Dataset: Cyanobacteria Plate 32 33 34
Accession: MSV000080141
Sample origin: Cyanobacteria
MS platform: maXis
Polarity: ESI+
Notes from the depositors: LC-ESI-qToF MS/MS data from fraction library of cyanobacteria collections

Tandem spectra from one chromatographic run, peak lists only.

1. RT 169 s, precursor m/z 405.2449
[185.058,80] [185.116,372] [186.119,146] [219.060,81] [224.109,82]
[389.197,76] [390.206,117] [403.164,71] [403.221,86] [405.246,999]

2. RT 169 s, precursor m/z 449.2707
[185.113,59] [197.116,45] [225.097,80] [251.121,69] [253.103,221]
[254.105,52] [296.171,40] [447.197,112] [447.267,55] [449.272,999]

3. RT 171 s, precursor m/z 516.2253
[153.054,101] [207.102,63] [221.116,162] [233.115,135] [291.156,66]
[305.175,999] [306.178,252] [428.173,179] [499.222,70] [516.225,116]

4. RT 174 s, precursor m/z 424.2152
[97.010,145] [252.105,330] [340.173,182] [374.218,168] [390.209,341]
[406.204,192] [407.205,157] [408.216,198] [422.235,157] [424.216,999]

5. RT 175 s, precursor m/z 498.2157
[109.100,40] [125.059,85] [133.100,53] [145.100,35] [153.054,51]
[305.174,999] [306.179,270] [428.174,98] [480.205,42] [498.215,205]

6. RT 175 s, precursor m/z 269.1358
[95.088,40] [129.065,28] [152.053,30] [155.102,30] [193.093,35]
[197.117,39] [238.090,31] [252.103,32] [267.119,121] [269.136,999]

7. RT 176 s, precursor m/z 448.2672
[113.059,447] [117.067,64] [128.051,80] [199.149,61] [305.170,80]
[389.182,86] [432.221,97] [434.236,78] [446.176,77] [448.268,999]

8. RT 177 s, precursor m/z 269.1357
[109.100,47] [179.089,41] [190.064,41] [197.116,56] [215.106,43]
[220.079,40] [238.087,43] [250.088,40] [267.122,122] [269.135,999]

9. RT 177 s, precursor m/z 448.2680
[108.083,53] [113.059,999] [114.064,90] [149.096,51] [221.114,51]
[336.217,104] [367.141,59] [431.213,55] [432.225,48] [448.268,818]

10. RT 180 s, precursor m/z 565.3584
[128.070,268] [200.165,57] [207.113,220] [208.097,462] [225.123,345]
[228.160,130] [313.248,53] [341.244,70] [438.295,55] [565.359,999]

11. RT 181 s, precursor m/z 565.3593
[98.060,64] [128.070,311] [200.163,90] [207.113,448] [208.097,560]
[209.100,88] [225.123,274] [228.159,74] [438.296,79] [565.359,999]

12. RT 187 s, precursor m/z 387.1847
[105.034,67] [105.070,60] [119.084,72] [136.972,76] [155.087,60]
[203.143,61] [289.140,57] [372.197,102] [385.208,61] [387.185,999]

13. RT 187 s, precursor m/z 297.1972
[96.043,159] [98.061,127] [114.128,999] [115.130,222] [128.071,846]
[149.096,98] [160.131,126] [207.114,144] [208.096,288] [297.201,184]

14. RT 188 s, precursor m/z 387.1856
[107.087,116] [133.098,113] [138.036,108] [147.079,165] [275.117,107]
[277.179,125] [300.112,104] [372.195,123] [385.192,168] [387.185,999]

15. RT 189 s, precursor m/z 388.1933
[97.011,78] [119.083,69] [136.973,40] [139.032,40] [149.024,47]
[241.122,74] [288.139,43] [372.200,71] [386.210,48] [388.193,999]

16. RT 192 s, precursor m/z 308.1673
[109.064,82] [119.086,73] [131.087,92] [156.083,112] [159.080,87]
[164.147,87] [171.076,70] [182.100,109] [290.162,71] [308.168,999]

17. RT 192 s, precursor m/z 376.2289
[109.100,239] [131.084,106] [143.088,102] [145.098,99] [159.079,148]
[203.109,84] [358.219,999] [359.221,163] [360.231,153] [376.229,258]

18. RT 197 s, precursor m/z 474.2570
[241.151,92] [247.100,51] [257.098,55] [312.252,89] [315.160,83]
[360.189,124] [471.233,60] [472.268,57] [474.257,999]

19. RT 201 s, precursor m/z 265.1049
[133.096,38] [145.104,54] [149.059,108] [163.076,29] [193.084,41]
[263.164,66] [265.104,999]

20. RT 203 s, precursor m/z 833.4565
[335.169,54] [401.235,32] [427.178,32] [428.223,999] [429.227,259]
[430.213,119] [431.224,57] [433.241,45] [447.269,31] [523.262,43]

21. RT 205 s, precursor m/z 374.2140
[105.070,261] [145.100,320] [152.053,233] [161.131,199] [166.064,220]
[205.104,190] [342.191,216] [343.190,248] [344.203,240] [374.215,999]

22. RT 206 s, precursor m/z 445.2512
[140.052,70] [142.069,101] [152.053,138] [178.070,48] [204.083,60]
[206.099,80] [233.122,58] [303.158,75] [314.153,65] [445.250,999]

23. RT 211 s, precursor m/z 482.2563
[93.068,99] [135.116,104] [151.071,112] [155.074,152] [201.125,118]
[321.168,97] [323.166,189] [381.171,127] [382.178,100] [482.258,999]

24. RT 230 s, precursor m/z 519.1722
[120.059,47] [147.081,48] [211.179,44] [266.129,48] [385.224,41]
[407.206,207] [408.210,97] [409.202,91] [416.220,31] [519.171,999]

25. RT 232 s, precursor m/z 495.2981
[235.099,277] [253.111,437] [267.126,334] [271.121,278] [285.138,561]
[286.142,107] [289.131,78] [303.148,495] [493.278,190] [495.299,999]

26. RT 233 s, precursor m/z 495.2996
[235.102,191] [253.111,360] [267.128,257] [271.123,294] [272.125,76]
[273.135,71] [285.137,471] [303.147,298] [493.276,207] [495.299,999]

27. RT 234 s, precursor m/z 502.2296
[155.070,96] [273.144,902] [274.146,156] [320.221,71] [334.238,66]
[390.263,208] [401.145,175] [499.268,172] [500.273,90] [502.229,999]

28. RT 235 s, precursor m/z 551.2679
[134.095,37] [158.117,185] [186.113,999] [187.116,110] [347.196,602]
[348.200,112] [366.165,54] [367.164,30] [551.266,30]

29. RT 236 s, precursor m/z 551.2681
[158.117,207] [186.112,999] [187.114,122] [347.196,703] [348.198,129]

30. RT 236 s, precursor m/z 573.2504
[126.053,139] [267.125,117] [285.134,162] [388.144,127] [473.198,561]
[474.194,118] [475.200,72] [495.298,79] [556.341,71] [573.250,999]

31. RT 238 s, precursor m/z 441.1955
[107.051,70] [145.100,77] [165.093,80] [219.142,69] [269.087,76]
[285.142,74] [329.181,86] [423.260,69] [439.228,67] [441.196,999]

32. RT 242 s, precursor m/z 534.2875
[101.059,90] [114.038,82] [129.054,150] [166.075,71] [181.094,65]
[328.206,92] [346.218,493] [347.220,122] [532.268,65] [534.288,999]

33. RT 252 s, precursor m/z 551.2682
[158.117,313] [171.115,71] [183.118,73] [186.112,999] [187.117,83]
[211.148,84] [275.200,77] [347.194,519] [348.198,238] [549.394,611]

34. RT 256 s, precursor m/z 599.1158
[147.044,77] [177.051,59] [193.050,178] [219.067,140] [277.178,97]
[315.194,111] [331.161,55] [349.202,91] [451.103,64] [599.114,999]

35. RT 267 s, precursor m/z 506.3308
[115.076,967] [129.091,999] [147.101,426] [229.145,421] [261.170,657]
[264.131,186] [343.209,284] [375.237,687] [376.238,187] [489.304,513]

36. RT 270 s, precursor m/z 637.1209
[121.100,76] [164.016,218] [182.027,812] [184.025,95] [200.037,999]
[201.040,92] [202.035,114] [438.087,202] [440.093,67] [637.120,402]

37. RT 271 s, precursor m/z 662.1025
[222.019,347] [380.109,196] [424.095,887] [425.096,218] [426.094,528]
[623.125,445] [625.121,338] [659.101,999] [660.105,512] [662.100,475]

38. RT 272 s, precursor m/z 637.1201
[105.068,69] [109.100,64] [121.103,99] [164.015,134] [182.027,801]
[183.029,79] [184.022,72] [200.037,999] [201.039,113] [637.119,587]

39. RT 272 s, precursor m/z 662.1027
[222.019,540] [424.094,893] [425.098,304] [426.092,594] [623.125,407]
[625.123,259] [626.125,126] [659.102,999] [660.104,386] [662.101,352]

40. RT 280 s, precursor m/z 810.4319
[137.041,154] [161.096,204] [342.189,116] [374.215,999] [375.217,266]
[376.208,162] [387.226,116] [454.258,145] [481.274,86] [810.428,195]

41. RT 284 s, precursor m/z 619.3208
[289.943,419] [331.958,526] [365.977,428] [393.969,510] [413.972,596]
[455.983,674] [475.991,428] [477.989,485] [540.006,999] [558.020,579]

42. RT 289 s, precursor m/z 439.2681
[123.079,103] [139.075,147] [161.134,90] [221.189,999] [222.193,140]
[301.217,93] [319.227,272] [320.228,87] [394.272,97] [439.265,486]

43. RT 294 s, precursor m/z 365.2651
[148.111,51] [154.051,48] [168.062,57] [188.051,56] [330.194,54]
[331.210,63] [347.254,114] [362.236,116] [363.237,999] [365.265,129]

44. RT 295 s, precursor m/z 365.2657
[134.098,78] [184.113,66] [200.127,92] [205.079,84] [331.210,60]
[347.255,114] [362.233,159] [363.237,999] [363.292,61] [365.266,261]

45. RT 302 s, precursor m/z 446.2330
[155.068,62] [174.085,39] [221.123,67] [267.086,63] [268.165,56]
[336.223,58] [352.222,39] [446.233,999]

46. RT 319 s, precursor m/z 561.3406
[147.115,236] [164.106,157] [169.088,112] [221.117,113] [315.194,285]
[316.200,110] [347.222,999] [348.226,255] [432.238,169] [545.320,120]

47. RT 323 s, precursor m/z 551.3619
[263.132,153] [279.193,999] [280.196,183] [281.142,270] [293.209,384]
[295.157,185] [299.153,181] [313.168,391] [331.179,173] [551.361,662]

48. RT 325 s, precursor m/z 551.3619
[263.131,282] [279.193,759] [280.197,231] [281.142,369] [293.208,375]
[295.160,291] [299.155,179] [313.168,454] [331.179,324] [551.363,999]

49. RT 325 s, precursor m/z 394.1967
[101.018,26] [117.070,30] [140.054,39] [141.052,28] [146.106,31]
[148.113,27] [152.054,52] [166.067,41] [319.224,43] [394.196,999]

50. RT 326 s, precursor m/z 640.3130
[121.101,30] [229.153,35] [341.211,53] [343.214,29] [377.139,46]
[383.215,29] [388.178,34] [637.394,69] [638.402,50] [640.315,999]

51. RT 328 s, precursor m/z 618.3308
[210.146,289] [211.153,115] [220.133,999] [221.136,194] [268.111,114]
[399.206,111] [475.995,174] [540.013,96] [616.413,99] [618.332,452]

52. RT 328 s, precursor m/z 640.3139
[131.087,59] [134.098,83] [241.117,91] [319.220,145] [343.214,59]
[358.194,59] [637.400,95] [638.023,58] [638.388,78] [640.311,999]

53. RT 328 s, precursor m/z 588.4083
[155.070,82] [279.190,100] [313.169,98] [334.237,73] [434.240,76]
[447.335,103] [560.406,137] [585.322,108] [586.340,102] [588.409,999]

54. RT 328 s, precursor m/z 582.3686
[127.036,107] [199.179,235] [227.175,446] [228.178,125] [376.243,111]
[392.229,109] [453.346,112] [566.426,236] [567.432,140] [582.369,999]

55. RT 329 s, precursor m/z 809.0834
[239.144,270] [253.156,201] [295.168,320] [296.174,232] [423.084,191]
[479.199,198] [727.158,999] [728.161,273] [807.083,706] [809.083,997]

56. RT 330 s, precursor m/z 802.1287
[221.130,886] [235.147,999] [236.156,874] [239.143,442] [279.173,714]
[280.176,420] [484.996,751] [486.996,561] [503.007,582] [802.132,411]

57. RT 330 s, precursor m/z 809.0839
[239.144,366] [253.158,265] [277.158,204] [295.171,281] [296.177,278]
[667.138,218] [727.158,729] [728.162,306] [807.084,807] [809.085,999]

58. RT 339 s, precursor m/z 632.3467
[176.142,197] [177.152,71] [181.108,71] [209.077,82] [210.149,255]
[220.133,999] [221.139,157] [226.103,55] [413.222,75] [632.347,212]

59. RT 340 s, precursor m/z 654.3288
[361.234,96] [362.235,49] [401.254,21] [421.230,19] [442.149,18]
[527.224,24] [528.223,26] [570.229,20] [652.301,23] [654.328,999]

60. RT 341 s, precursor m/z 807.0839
[235.143,173] [295.165,172] [361.232,129] [385.223,123] [405.261,999]
[406.264,294] [539.223,116] [667.145,146] [727.159,262] [807.089,340]

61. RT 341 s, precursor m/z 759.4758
[321.141,60] [361.235,999] [362.236,187] [421.232,337] [422.234,78]
[432.216,43]

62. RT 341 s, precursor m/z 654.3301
[317.207,22] [361.236,198] [362.235,49] [390.152,23] [435.200,29]
[442.140,18] [527.231,34] [635.350,19] [638.393,20] [654.331,999]

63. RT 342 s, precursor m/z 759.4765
[221.112,34] [321.141,74] [322.143,47] [361.233,999] [362.239,169]
[363.239,55] [421.232,299] [422.234,106] [432.219,105] [433.225,39]

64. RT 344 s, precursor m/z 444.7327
[145.100,356] [153.054,333] [168.078,999] [223.098,323] [299.162,293]
[315.181,431] [393.684,228] [401.195,234] [427.305,554] [444.733,326]

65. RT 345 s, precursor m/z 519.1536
[109.098,284] [145.100,257] [182.153,557] [294.156,289] [294.244,475]
[372.326,551] [390.342,415] [486.395,727] [504.402,999] [519.152,458]

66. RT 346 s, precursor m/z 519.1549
[124.115,282] [182.154,751] [262.180,286] [276.232,359] [294.239,514]
[372.327,834] [390.337,999] [468.384,254] [486.394,985] [504.406,660]

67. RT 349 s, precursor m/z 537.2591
[111.046,64] [123.080,37] [159.109,41] [274.178,44] [289.193,37]
[323.140,73] [507.249,57] [534.177,38] [535.187,54] [537.257,999]

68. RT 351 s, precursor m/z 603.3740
[115.075,999] [129.091,958] [147.102,852] [229.144,550] [243.157,514]
[261.169,921] [343.211,452] [375.237,549] [457.277,267] [489.303,296]

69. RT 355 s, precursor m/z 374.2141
[153.053,122] [167.069,85] [181.083,100] [199.146,79] [213.163,73]
[293.205,89] [294.209,69] [299.199,68] [343.225,999] [344.231,214]

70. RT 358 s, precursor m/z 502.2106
[155.069,139] [168.079,141] [181.086,106] [243.177,109] [292.187,137]
[293.197,120] [376.249,195] [388.243,155] [401.124,193] [502.211,999]

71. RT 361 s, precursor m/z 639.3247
[298.179,145] [317.208,86] [339.189,83] [364.140,115] [368.258,80]
[421.196,102] [447.174,408] [585.291,101] [611.382,74] [639.325,999]

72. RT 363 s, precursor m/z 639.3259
[298.173,113] [317.206,55] [339.186,47] [343.220,72] [364.139,115]
[421.230,61] [447.174,206] [448.177,71] [637.367,57] [639.325,999]

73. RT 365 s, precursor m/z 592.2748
[153.052,205] [168.142,158] [301.140,234] [315.189,154] [317.211,999]
[318.206,213] [335.130,178] [514.294,254] [589.370,252] [592.275,849]

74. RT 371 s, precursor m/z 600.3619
[220.129,97] [288.119,106] [291.171,104] [301.139,99] [363.222,203]
[364.226,193] [401.204,303] [473.259,101] [474.261,106] [600.360,999]

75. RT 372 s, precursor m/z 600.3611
[220.131,77] [288.122,79] [291.167,132] [319.223,83] [320.227,88]
[363.222,166] [401.203,430] [402.206,139] [473.264,98] [600.362,999]

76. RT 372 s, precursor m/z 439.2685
[105.071,165] [154.063,140] [168.079,149] [221.190,999] [222.193,133]
[289.180,128] [374.214,464] [375.219,171] [424.252,203] [439.267,270]

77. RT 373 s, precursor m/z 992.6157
[238.142,46] [383.214,55] [401.209,52] [528.320,46] [600.361,999]
[601.362,400] [602.364,104] [603.378,70]

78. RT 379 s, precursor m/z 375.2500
[121.100,58] [133.101,72] [175.146,86] [187.147,91] [257.226,192]
[258.226,72] [301.142,87] [343.223,60] [356.206,63] [375.250,999]

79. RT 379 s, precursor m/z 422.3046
[119.086,95] [131.085,89] [145.100,100] [280.169,80] [315.168,86]
[331.223,79] [374.222,101] [404.291,203] [405.293,131] [422.304,999]

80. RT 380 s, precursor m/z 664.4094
[138.055,100] [181.110,102] [185.078,67] [199.151,67] [222.149,999]
[223.152,137] [353.205,223] [354.206,76] [443.269,76] [664.405,313]

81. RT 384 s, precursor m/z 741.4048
[105.066,81] [147.079,186] [183.068,97] [212.106,120] [228.177,107]
[253.155,94] [278.151,99] [375.249,91] [491.217,83] [741.404,999]

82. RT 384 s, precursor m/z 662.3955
[202.083,238] [222.151,162] [250.180,170] [381.174,169] [386.233,150]
[433.243,199] [521.270,190] [537.263,166] [548.311,617] [662.396,999]

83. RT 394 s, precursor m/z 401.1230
[145.100,78] [296.294,92] [297.296,53] [323.255,79] [325.235,149]
[399.251,999] [399.312,103]

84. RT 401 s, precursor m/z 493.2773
[127.075,54] [341.207,39] [367.301,30] [462.339,33] [475.264,38]
[491.168,35] [491.297,999] [493.280,207]

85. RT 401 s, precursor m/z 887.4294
[202.122,74] [203.126,68] [243.100,62] [244.106,206] [245.111,68]
[256.163,70] [422.233,200] [456.218,69] [488.190,145] [887.432,999]

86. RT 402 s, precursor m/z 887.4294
[243.099,53] [244.106,63] [257.113,47] [409.219,47] [422.227,258]
[423.237,55] [456.219,42] [488.191,83] [489.192,52] [887.429,999]

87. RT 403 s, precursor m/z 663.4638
[139.043,85] [156.084,112] [221.115,93] [224.163,138] [225.163,92]
[280.109,94] [287.166,88] [299.155,85] [661.387,145] [663.464,999]

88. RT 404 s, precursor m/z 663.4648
[109.108,76] [123.084,93] [224.166,211] [285.146,50] [341.267,59]
[433.235,47] [434.224,53] [661.259,61] [661.408,66] [663.462,999]

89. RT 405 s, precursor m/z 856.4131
[236.082,42] [391.213,68] [422.227,91] [457.167,122] [459.168,58]
[488.186,73] [852.431,62] [853.425,78] [854.432,44] [856.412,999]

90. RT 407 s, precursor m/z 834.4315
[145.100,171] [233.118,124] [282.154,105] [331.135,97] [401.203,253]
[403.211,145] [747.361,141] [748.365,108] [819.400,99] [834.430,999]

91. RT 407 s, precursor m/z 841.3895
[262.176,46] [391.211,52] [407.206,65] [457.169,103] [473.165,57]
[475.161,39] [666.345,27] [837.428,41] [839.569,24] [841.390,999]

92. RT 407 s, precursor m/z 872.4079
[243.099,50] [244.108,61] [245.109,25] [262.178,55] [407.205,26]
[422.230,106] [473.168,97] [475.158,58] [488.189,83] [872.408,999]

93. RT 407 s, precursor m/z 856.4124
[145.100,329] [233.116,191] [297.148,179] [419.196,321] [765.355,325]
[766.354,286] [852.426,999] [853.427,939] [854.425,485] [856.414,226]

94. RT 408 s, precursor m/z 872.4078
[262.176,27] [408.211,35] [409.216,21] [422.230,83] [441.193,22]
[473.166,111] [474.169,26] [475.161,39] [488.189,52] [872.407,999]

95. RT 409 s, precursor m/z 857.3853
[262.177,52] [379.175,28] [407.207,59] [473.167,159] [474.168,37]
[475.163,42] [476.166,23] [853.428,49] [854.426,60] [857.386,999]

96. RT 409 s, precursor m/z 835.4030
[179.053,211] [196.078,192] [214.090,195] [280.137,127] [298.103,140]
[333.139,295] [399.185,153] [417.197,509] [419.193,205] [835.403,999]

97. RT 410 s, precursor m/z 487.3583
[121.066,120] [123.078,134] [149.022,225] [221.192,103] [265.181,140]
[271.153,122] [401.121,105] [453.277,190] [469.184,149] [487.360,999]

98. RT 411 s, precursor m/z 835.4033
[147.080,181] [179.052,190] [196.079,191] [297.165,191] [298.101,224]
[316.109,216] [333.142,248] [401.197,171] [417.197,537] [835.402,999]

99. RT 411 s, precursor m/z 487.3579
[149.020,51] [175.073,52] [221.188,91] [235.097,80] [271.154,56]
[272.158,76] [401.117,97] [453.284,80] [469.185,109] [487.359,999]

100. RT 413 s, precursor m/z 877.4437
[408.216,128] [422.228,140] [475.163,191] [478.200,95] [490.191,87]
[493.277,161] [873.405,452] [874.403,679] [875.405,368] [877.444,999]
